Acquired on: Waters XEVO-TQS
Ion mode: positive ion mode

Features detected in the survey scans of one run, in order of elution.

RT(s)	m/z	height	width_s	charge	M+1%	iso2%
346	73.931	4.7e6	8	-	-	-
346	150.075	4.6e6	39	-	-	-
346	148.282	4.5e6	29	-	-	-
346	148.218	4.5e6	41	-	-	-
346	351.971	4.3e6	12	-	-	-
346	129.199	4.2e6	73	-	-	-
346	351.843	3.9e6	14	-	-	-
346	74.251	3.6e6	20	-	-	-
346	128.558	3.6e6	12	-	-	-
348	234.346	7.2e6	65	-	-	-
348	269.756	7.1e6	80	-	-	-
348	149.819	6.5e6	18	-	-	-
348	163.587	4.1e6	10	-	-	-
348	149.883	3.5e6	20	-	-	-
350	235.755	1.0e7	98	-	-	-
350	235.691	9.3e6	88	-	-	-
350	226.662	5.4e6	45	-	-	-
352	267.451	4.7e6	18	-	-	-
352	452.876	3.6e6	8	-	-	-
354	233.578	8.2e6	104	-	-	-
354	269.948	8.1e6	112	-	-	-
356	235.883	1.0e7	100	-	-	-
356	233.450	8.5e6	80	-	-	-
356	227.303	8.5e6	80	-	-	-
358	328.984	3.7e7	10	-	-	-
358	328.792	3.6e7	10	-	-	-
358	327.000	3.6e7	6	-	-	-
358	326.871	3.6e7	6	-	-	-
358	328.920	3.4e7	8	-	-	-
358	326.807	3.4e7	6	-	-	-
358	327.064	3.2e7	6	-	-	-
358	329.048	3.2e7	10	-	-	-
358	326.936	3.2e7	12	-	-	-
358	326.743	3.2e7	8	-	-	-
358	329.113	3.2e7	10	-	-	-
358	328.856	3.1e7	12	-	-	-
358	327.128	3.1e7	6	-	-	-
358	329.177	3.1e7	10	-	-	-
358	328.728	3.1e7	8	-	-	-
358	327.256	3.0e7	6	-	-	-
358	329.241	2.9e7	12	-	-	-
358	328.664	2.8e7	6	-	-	-
358	326.679	2.8e7	6	-	-	-
358	328.600	2.7e7	6	-	-	-
358	329.305	2.7e7	10	-	-	-
358	326.615	2.6e7	6	-	-	-
358	326.551	2.5e7	6	-	-	-
358	327.192	2.5e7	8	-	-	-
358	327.320	2.4e7	6	-	-	-
358	328.536	2.2e7	8	-	-	-
358	329.369	2.1e7	12	-	-	-
358	327.384	2.0e7	8	-	-	-
358	329.433	1.6e7	12	-	-	-
358	278.913	1.4e7	135	-	-	-
358	330.649	1.0e7	8	-	-	-
358	329.497	1.0e7	14	-	-	-
358	251.123	9.7e6	8	-	-	-
358	250.995	9.0e6	8	-	-	-
358	251.187	8.6e6	10	-	-	-
358	250.803	7.3e6	10	-	-	-
358	251.059	7.1e6	10	-	-	-
358	140.085	6.7e6	12	-	-	-
358	139.893	6.6e6	12	-	-	-
358	252.852	6.5e6	8	-	-	-
358	252.724	5.8e6	10	-	-	-
358	139.701	5.5e6	12	-	-	-
358	140.213	5.3e6	12	-	-	-
358	272.190	5.0e6	8	-	-	-
360	327.448	1.8e7	8	-	-	-
360	327.512	1.1e7	8	-	-	-
360	329.561	1.0e7	12	-	-	-
360	233.898	9.9e6	98	-	-	-
360	327.576	8.7e6	8	-	-	-
360	227.175	7.7e6	88	-	-	-
360	139.765	7.6e6	12	-	-	-
360	139.957	7.4e6	12	-	-	-
360	140.021	7.3e6	14	-	-	-
360	226.918	6.6e6	112	-	-	-
360	269.500	6.4e6	24	-	-	-
360	251.379	6.0e6	8	-	-	-
360	253.108	5.0e6	12	-	-	-
360	139.637	5.0e6	10	-	-	-
360	184.079	4.8e6	20	-	-	-
360	140.277	4.5e6	10	-	-	-
360	138.997	4.4e6	35	-	-	-
362	144.376	4.3e7	39	-	-	-
362	58.625	3.9e7	14	-	-	-
362	59.906	2.3e7	14	-	-	-
362	59.713	1.6e7	16	-	-	-
362	59.649	1.5e7	14	-	-	-
362	145.593	1.5e7	18	-	-	-
362	56.255	1.4e7	14	-	-	-
362	59.585	1.2e7	14	-	-	-
362	145.977	1.2e7	22	-	-	-
362	55.551	1.1e7	14	-	-	-
362	83.025	9.5e6	10	-	-	-
362	227.239	8.5e6	69	-	-	-
362	83.217	8.4e6	10	-	-	-
362	144.056	7.0e6	10	-	-	-
362	147.898	6.8e6	16	-	-	-
